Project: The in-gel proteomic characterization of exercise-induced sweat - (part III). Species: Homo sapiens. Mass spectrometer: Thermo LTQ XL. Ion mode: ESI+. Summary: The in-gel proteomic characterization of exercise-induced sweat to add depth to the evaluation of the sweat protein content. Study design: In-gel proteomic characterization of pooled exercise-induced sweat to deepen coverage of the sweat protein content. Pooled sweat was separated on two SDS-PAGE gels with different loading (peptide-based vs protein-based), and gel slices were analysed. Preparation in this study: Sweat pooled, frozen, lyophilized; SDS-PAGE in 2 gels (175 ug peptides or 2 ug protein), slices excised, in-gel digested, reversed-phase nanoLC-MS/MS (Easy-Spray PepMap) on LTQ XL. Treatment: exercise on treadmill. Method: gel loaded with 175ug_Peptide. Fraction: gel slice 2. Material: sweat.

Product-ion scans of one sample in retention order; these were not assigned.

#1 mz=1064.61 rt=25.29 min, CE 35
402.37: 55%; 845.38: 16%; 872.54: 33%; 880.56: 14%; 890.48: 32%; 1004.65: 13%; 1020.27: 15%; 1027.78: 12%; 1028.54: 14%; 1029.53: 14%; 1030.53: 14%; 1045.66: 27%; 1046.54: 100%; 1047.72: 55%

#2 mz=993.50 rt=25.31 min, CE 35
458.25: 35%; 684.51: 18%; 701.48: 100%; 933.24: 17%; 948.84: 11%; 949.50: 13%; 955.04: 14%; 956.85: 15%; 957.50: 23%; 958.50: 23%; 963.15: 14%; 974.62: 49%; 975.49: 81%; 976.49: 58%

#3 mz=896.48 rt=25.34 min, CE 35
750.44: 6%; 768.42: 84%; 777.39: 6%; 791.37: 37%; 792.35: 34%; 834.38: 12%; 835.40: 9%; 836.38: 10%; 851.39: 100%; 852.42: 98%; 860.38: 6%; 866.49: 10%; 877.73: 19%; 878.53: 24%

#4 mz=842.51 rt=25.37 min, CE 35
255.13: 14%; 272.17: 16%; 353.13: 8%; 436.17: 47%; 454.19: 20%; 472.26: 12%; 535.20: 26%; 553.34: 22%; 571.34: 14%; 780.47: 9%; 798.55: 69%; 812.54: 19%; 824.56: 100%; 825.56: 16%

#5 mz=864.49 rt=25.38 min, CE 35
664.48: 5%; 690.43: 5%; 708.48: 72%; 802.49: 8%; 803.58: 5%; 804.53: 49%; 820.51: 32%; 828.60: 6%; 834.59: 6%; 845.75: 8%; 846.49: 100%; 847.52: 8%

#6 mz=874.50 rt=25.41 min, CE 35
348.18: 9%; 461.32: 8%; 558.45: 5%; 575.31: 13%; 674.42: 11%; 784.36: 20%; 813.34: 5%; 814.45: 17%; 838.29: 6%; 843.46: 23%; 844.43: 100%; 855.72: 17%; 856.53: 31%; 857.48: 7%

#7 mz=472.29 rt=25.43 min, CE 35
140.07: 8%; 158.09: 10%; 175.07: 22%; 212.04: 14%; 254.30: 13%; 255.15: 100%; 272.13: 45%; 280.20: 8%; 426.03: 7%; 442.29: 26%; 453.38: 7%; 454.22: 34%; 455.23: 15%; 462.85: 11%

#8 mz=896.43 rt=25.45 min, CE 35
768.46: 41%; 777.38: 5%; 791.34: 35%; 792.34: 32%; 821.32: 5%; 833.56: 7%; 834.49: 10%; 835.42: 10%; 836.46: 9%; 851.29: 100%; 852.37: 85%; 866.47: 8%; 877.41: 14%; 878.39: 21%

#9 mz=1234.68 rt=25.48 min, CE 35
458.30: 13%; 701.58: 48%; 876.21: 15%; 947.57: 12%; 993.64: 20%; 1060.67: 25%; 1078.37: 13%; 1174.85: 13%; 1198.11: 15%; 1199.73: 11%; 1200.82: 15%; 1215.44: 15%; 1216.53: 88%; 1217.67: 100%

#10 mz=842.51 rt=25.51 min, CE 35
255.13: 12%; 272.14: 15%; 385.23: 8%; 436.15: 45%; 454.25: 19%; 472.23: 11%; 535.21: 29%; 553.35: 21%; 571.36: 14%; 780.55: 9%; 798.52: 69%; 812.52: 22%; 824.55: 100%; 825.54: 15%

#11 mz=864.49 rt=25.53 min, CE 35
664.42: 6%; 690.42: 5%; 708.45: 73%; 802.59: 9%; 804.45: 55%; 820.46: 35%; 828.48: 6%; 834.55: 5%; 845.90: 12%; 846.58: 100%; 847.50: 8%

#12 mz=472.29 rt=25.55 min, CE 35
158.05: 9%; 175.12: 20%; 212.20: 16%; 254.24: 14%; 255.10: 100%; 272.25: 47%; 280.05: 7%; 426.13: 8%; 436.26: 9%; 437.33: 7%; 442.25: 26%; 454.16: 49%; 455.15: 19%; 462.81: 15%

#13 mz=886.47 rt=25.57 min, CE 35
812.54: 4%; 825.39: 6%; 826.23: 7%; 842.43: 100%; 855.32: 5%; 856.37: 5%; 867.54: 6%; 868.38: 11%

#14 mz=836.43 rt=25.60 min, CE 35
720.50: 69%; 721.64: 22%; 746.48: 26%; 775.45: 8%; 776.36: 7%; 791.67: 5%; 792.55: 5%; 800.35: 12%; 805.63: 9%; 806.41: 100%; 816.87: 7%; 817.78: 34%; 818.53: 77%; 819.53: 6%

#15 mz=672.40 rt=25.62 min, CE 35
255.13: 42%; 270.17: 8%; 272.23: 15%; 557.95: 14%; 610.33: 10%; 612.22: 9%; 628.38: 100%; 635.74: 9%; 639.81: 9%; 642.30: 19%; 654.27: 95%; 655.32: 32%; 656.47: 9%; 662.90: 18%

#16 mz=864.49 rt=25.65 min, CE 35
664.50: 5%; 690.47: 4%; 708.48: 63%; 802.64: 7%; 804.01: 11%; 804.66: 39%; 820.47: 28%; 828.54: 5%; 834.59: 5%; 846.45: 100%; 847.56: 6%

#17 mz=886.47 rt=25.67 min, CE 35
812.71: 5%; 824.43: 4%; 825.37: 7%; 826.35: 10%; 841.89: 17%; 842.55: 100%; 855.36: 6%; 856.42: 6%; 867.39: 12%; 868.05: 8%; 868.72: 11%

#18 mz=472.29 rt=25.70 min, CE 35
158.16: 10%; 175.08: 24%; 211.97: 14%; 254.28: 11%; 255.13: 100%; 272.24: 36%; 426.99: 13%; 436.21: 11%; 442.34: 28%; 453.39: 10%; 454.19: 44%; 455.15: 26%; 462.56: 11%; 463.32: 11%

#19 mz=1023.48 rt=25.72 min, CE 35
668.62: 7%; 669.46: 11%; 686.35: 100%; 697.36: 8%; 715.30: 7%; 733.28: 11%; 834.48: 5%; 848.90: 6%; 849.51: 22%; 891.49: 7%; 986.85: 6%; 1004.72: 10%; 1005.43: 28%; 1006.48: 14%

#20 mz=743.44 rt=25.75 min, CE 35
255.14: 15%; 272.08: 10%; 320.24: 9%; 436.22: 10%; 628.61: 11%; 697.11: 9%; 699.68: 35%; 707.73: 8%; 712.06: 8%; 712.95: 9%; 723.08: 11%; 724.68: 30%; 725.47: 100%; 726.43: 14%

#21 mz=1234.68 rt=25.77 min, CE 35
458.50: 23%; 701.43: 60%; 830.55: 18%; 947.59: 13%; 993.63: 13%; 1060.73: 34%; 1174.29: 20%; 1198.25: 17%; 1199.33: 19%; 1200.76: 13%; 1214.24: 15%; 1216.28: 96%; 1217.10: 89%; 1217.79: 100%

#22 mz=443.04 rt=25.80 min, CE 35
199.96: 39%; 231.96: 10%; 265.04: 35%; 266.06: 100%; 323.02: 16%; 336.05: 14%; 398.66: 8%; 410.07: 10%; 413.20: 7%; 414.07: 8%; 424.12: 30%; 425.06: 46%; 426.09: 51%; 433.70: 22%

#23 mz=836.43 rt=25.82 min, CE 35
720.50: 62%; 721.58: 27%; 746.47: 25%; 758.39: 5%; 775.53: 9%; 776.42: 11%; 791.52: 7%; 792.44: 7%; 800.03: 12%; 800.70: 6%; 806.42: 100%; 816.91: 6%; 817.70: 36%; 818.49: 82%

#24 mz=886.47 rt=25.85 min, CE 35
812.46: 5%; 824.60: 5%; 825.39: 8%; 826.35: 11%; 841.84: 15%; 842.49: 100%; 855.44: 4%; 856.42: 10%; 866.55: 7%; 867.64: 14%; 868.44: 19%; 869.31: 4%

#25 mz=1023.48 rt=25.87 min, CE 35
669.49: 15%; 686.32: 100%; 697.36: 6%; 715.39: 8%; 733.36: 11%; 849.46: 30%; 873.50: 9%; 908.71: 9%; 986.72: 10%; 992.54: 8%; 993.53: 12%; 1004.68: 21%; 1005.47: 37%; 1006.42: 26%

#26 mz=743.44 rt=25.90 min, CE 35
255.13: 14%; 320.18: 12%; 628.83: 19%; 699.45: 39%; 706.58: 12%; 710.97: 11%; 712.41: 15%; 713.42: 17%; 722.93: 11%; 724.16: 15%; 724.78: 28%; 725.53: 100%; 726.49: 17%; 733.03: 12%

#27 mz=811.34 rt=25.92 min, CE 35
524.38: 66%; 696.41: 100%; 750.57: 7%; 766.60: 7%; 774.81: 10%; 775.57: 5%; 778.96: 10%; 780.39: 9%; 781.35: 7%; 790.93: 5%; 791.91: 5%; 792.63: 37%; 793.47: 37%; 794.36: 12%

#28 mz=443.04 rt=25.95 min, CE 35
155.94: 7%; 200.01: 33%; 231.97: 10%; 265.04: 27%; 266.02: 100%; 323.06: 13%; 336.08: 13%; 409.95: 14%; 413.15: 8%; 414.10: 8%; 424.10: 21%; 424.98: 55%; 426.10: 44%; 434.11: 11%

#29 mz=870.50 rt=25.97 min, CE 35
756.01: 6%; 810.03: 7%; 824.58: 100%; 825.61: 13%; 826.52: 11%; 834.10: 7%; 839.31: 7%; 840.38: 8%; 851.09: 7%; 851.95: 20%; 852.76: 17%

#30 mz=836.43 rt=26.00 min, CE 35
720.40: 69%; 721.63: 27%; 746.40: 32%; 758.36: 7%; 775.36: 10%; 776.44: 10%; 791.36: 9%; 792.45: 7%; 800.46: 9%; 806.46: 100%; 816.15: 7%; 817.59: 45%; 818.51: 90%; 819.68: 7%

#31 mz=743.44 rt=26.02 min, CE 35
255.22: 9%; 436.22: 7%; 628.82: 12%; 696.86: 7%; 699.33: 31%; 706.83: 17%; 707.74: 7%; 711.01: 12%; 712.93: 11%; 713.62: 10%; 723.18: 10%; 724.31: 11%; 725.31: 100%; 726.46: 13%

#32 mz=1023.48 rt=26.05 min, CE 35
669.41: 18%; 686.32: 100%; 697.27: 6%; 715.36: 10%; 733.43: 17%; 849.50: 29%; 873.51: 9%; 891.36: 6%; 987.05: 14%; 992.36: 9%; 993.44: 11%; 1004.50: 24%; 1005.45: 36%; 1006.55: 18%

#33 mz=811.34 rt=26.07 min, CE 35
524.25: 63%; 696.47: 100%; 750.60: 8%; 767.30: 5%; 774.77: 12%; 778.75: 9%; 779.78: 6%; 780.52: 7%; 781.41: 7%; 790.54: 5%; 791.33: 7%; 792.45: 34%; 793.37: 43%; 794.42: 22%

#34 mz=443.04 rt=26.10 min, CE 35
199.91: 35%; 232.00: 10%; 264.90: 30%; 265.96: 100%; 323.09: 17%; 336.00: 15%; 407.02: 10%; 409.92: 12%; 413.46: 11%; 424.20: 38%; 425.04: 64%; 426.02: 51%; 434.01: 10%; 434.94: 11%

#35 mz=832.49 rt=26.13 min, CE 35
438.17: 10%; 532.35: 15%; 631.39: 12%; 703.37: 20%; 717.84: 12%; 772.44: 13%; 795.76: 9%; 796.50: 10%; 797.45: 14%; 801.40: 9%; 802.54: 26%; 813.46: 63%; 814.45: 100%; 815.48: 35%

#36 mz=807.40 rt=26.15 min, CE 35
322.24: 23%; 437.37: 6%; 535.19: 5%; 693.06: 9%; 746.43: 100%; 747.47: 29%; 762.51: 8%; 770.82: 9%; 771.72: 6%; 777.13: 6%; 787.80: 6%; 788.77: 33%; 789.58: 16%; 790.49: 7%

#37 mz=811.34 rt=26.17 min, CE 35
524.26: 68%; 696.37: 100%; 697.39: 4%; 750.46: 6%; 766.73: 7%; 772.70: 5%; 774.69: 15%; 778.56: 6%; 780.68: 8%; 781.43: 4%; 791.24: 8%; 792.54: 39%; 793.43: 42%; 794.49: 13%

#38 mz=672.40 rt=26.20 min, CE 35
255.19: 34%; 557.97: 23%; 577.66: 19%; 626.00: 19%; 628.48: 100%; 636.00: 38%; 639.89: 31%; 642.19: 27%; 652.02: 24%; 653.57: 68%; 654.29: 99%; 655.13: 53%; 662.19: 24%; 662.92: 36%

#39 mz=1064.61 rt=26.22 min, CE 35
402.37: 49%; 845.07: 23%; 872.57: 38%; 880.64: 19%; 890.49: 25%; 1004.60: 21%; 1020.39: 30%; 1027.74: 22%; 1029.62: 21%; 1034.33: 37%; 1045.05: 20%; 1045.96: 70%; 1046.66: 100%; 1047.61: 58%

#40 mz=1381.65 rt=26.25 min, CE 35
575.45: 27%; 738.50: 26%; 919.35: 29%; 939.50: 62%; 1031.65: 25%; 1032.44: 28%; 1049.32: 34%; 1068.34: 63%; 1160.32: 34%; 1161.34: 30%; 1178.58: 40%; 1197.49: 25%; 1363.65: 100%; 1364.68: 71%

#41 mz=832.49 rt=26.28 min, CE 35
362.17: 7%; 438.10: 7%; 532.29: 16%; 533.25: 7%; 631.47: 9%; 703.45: 15%; 717.86: 12%; 771.37: 8%; 796.08: 8%; 797.50: 7%; 801.76: 8%; 802.55: 24%; 813.78: 100%; 814.79: 69%

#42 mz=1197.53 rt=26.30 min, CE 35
446.28: 4%; 605.26: 11%; 717.20: 5%; 734.28: 6%; 847.38: 5%; 939.46: 17%; 976.48: 6%; 977.54: 4%; 1068.65: 4%; 1161.56: 7%; 1162.58: 4%; 1178.93: 17%; 1179.61: 100%

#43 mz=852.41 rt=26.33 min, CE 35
407.22: 21%; 446.21: 17%; 520.14: 9%; 575.31: 10%; 631.33: 10%; 649.33: 11%; 762.41: 10%; 774.44: 9%; 791.51: 14%; 792.34: 25%; 833.02: 14%; 833.76: 25%; 834.57: 48%; 835.49: 100%

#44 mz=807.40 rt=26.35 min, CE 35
322.23: 31%; 437.42: 6%; 692.82: 6%; 746.49: 51%; 747.49: 26%; 758.69: 7%; 762.46: 8%; 770.84: 10%; 771.70: 6%; 772.43: 6%; 787.73: 8%; 789.08: 100%; 790.33: 30%; 797.83: 10%

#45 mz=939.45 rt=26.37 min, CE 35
315.17: 34%; 333.15: 26%; 446.29: 62%; 494.15: 29%; 589.29: 33%; 701.38: 38%; 718.31: 54%; 719.35: 48%; 736.22: 34%; 738.36: 50%; 775.25: 26%; 920.63: 32%; 921.50: 100%; 922.46: 45%

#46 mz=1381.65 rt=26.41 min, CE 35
575.27: 27%; 738.33: 33%; 918.41: 29%; 919.32: 33%; 939.43: 61%; 1031.50: 26%; 1032.45: 28%; 1049.48: 34%; 1068.50: 51%; 1160.53: 34%; 1178.44: 47%; 1197.59: 29%; 1363.62: 100%; 1364.55: 61%

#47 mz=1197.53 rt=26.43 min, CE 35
446.40: 4%; 605.20: 10%; 734.18: 7%; 847.29: 6%; 939.45: 14%; 959.31: 4%; 976.36: 5%; 1161.66: 6%; 1179.49: 100%; 1180.62: 4%

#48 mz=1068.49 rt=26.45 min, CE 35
446.42: 6%; 476.05: 6%; 588.23: 5%; 605.17: 7%; 718.24: 5%; 738.45: 6%; 847.31: 8%; 848.42: 7%; 852.39: 4%; 939.42: 7%; 1032.42: 6%; 1049.82: 16%; 1050.50: 100%; 1051.45: 4%

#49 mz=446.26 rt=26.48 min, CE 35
186.11: 29%; 187.16: 5%; 204.07: 100%; 243.14: 6%; 315.20: 8%; 333.16: 8%; 367.35: 20%; 409.42: 7%; 410.37: 15%; 411.26: 13%; 427.38: 36%; 428.27: 34%; 429.09: 4%

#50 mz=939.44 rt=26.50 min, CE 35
315.19: 23%; 446.29: 36%; 476.18: 17%; 494.28: 22%; 589.39: 21%; 607.13: 15%; 701.29: 21%; 718.34: 44%; 719.31: 26%; 736.25: 27%; 738.49: 38%; 903.47: 17%; 921.30: 100%; 922.55: 27%

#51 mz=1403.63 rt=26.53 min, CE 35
833.35: 7%; 958.42: 9%; 961.52: 7%; 962.60: 5%; 1090.53: 7%; 1172.58: 6%; 1200.54: 18%; 1257.56: 7%; 1275.56: 100%; 1385.67: 26%; 1386.77: 6%

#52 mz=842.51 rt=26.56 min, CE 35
255.17: 15%; 272.16: 14%; 385.35: 9%; 436.08: 47%; 454.21: 22%; 472.29: 11%; 535.21: 29%; 553.30: 21%; 571.50: 12%; 798.50: 70%; 812.56: 22%; 823.89: 18%; 824.57: 100%; 825.55: 16%

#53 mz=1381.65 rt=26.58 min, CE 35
738.35: 29%; 918.38: 26%; 919.33: 25%; 939.42: 57%; 1031.44: 26%; 1032.34: 25%; 1049.50: 28%; 1068.52: 39%; 1160.50: 31%; 1161.47: 21%; 1178.38: 42%; 1197.64: 29%; 1363.60: 100%; 1364.58: 45%

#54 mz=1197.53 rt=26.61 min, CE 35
605.23: 8%; 734.15: 6%; 847.38: 6%; 939.38: 12%; 976.24: 5%; 1161.51: 6%; 1162.60: 4%; 1179.50: 100%

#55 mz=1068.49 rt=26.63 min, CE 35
446.21: 6%; 476.14: 5%; 588.19: 4%; 605.15: 7%; 718.29: 7%; 738.43: 4%; 830.01: 4%; 847.33: 6%; 848.42: 5%; 852.38: 4%; 939.56: 5%; 1032.48: 9%; 1049.66: 16%; 1050.45: 100%

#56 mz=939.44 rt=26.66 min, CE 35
315.21: 19%; 333.27: 15%; 446.35: 35%; 494.15: 15%; 575.28: 14%; 589.35: 20%; 701.27: 17%; 718.40: 36%; 719.41: 19%; 736.20: 18%; 738.48: 39%; 920.17: 15%; 921.21: 100%; 922.31: 29%

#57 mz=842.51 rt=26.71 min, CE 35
255.13: 13%; 272.31: 13%; 436.13: 49%; 454.19: 21%; 472.27: 13%; 535.26: 26%; 553.27: 27%; 571.43: 13%; 780.57: 9%; 798.51: 75%; 812.62: 16%; 823.91: 27%; 824.63: 100%; 825.57: 15%

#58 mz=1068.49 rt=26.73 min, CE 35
446.37: 6%; 605.23: 8%; 718.32: 7%; 830.22: 4%; 847.34: 7%; 848.41: 7%; 865.24: 5%; 939.53: 7%; 1032.46: 7%; 1033.49: 5%; 1049.08: 4%; 1049.94: 28%; 1050.58: 100%; 1051.72: 4%

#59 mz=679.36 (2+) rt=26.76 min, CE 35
364.85: 11%; 457.74: 6%; 469.10: 4%; 661.51: 7%; 662.25: 10%; 670.81: 100%; 728.51: 7%

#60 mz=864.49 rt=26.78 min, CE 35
690.49: 5%; 708.53: 66%; 802.66: 10%; 803.83: 8%; 804.54: 48%; 819.91: 10%; 820.60: 28%; 827.93: 7%; 828.56: 5%; 843.90: 5%; 844.83: 6%; 845.84: 30%; 846.61: 100%; 847.56: 9%
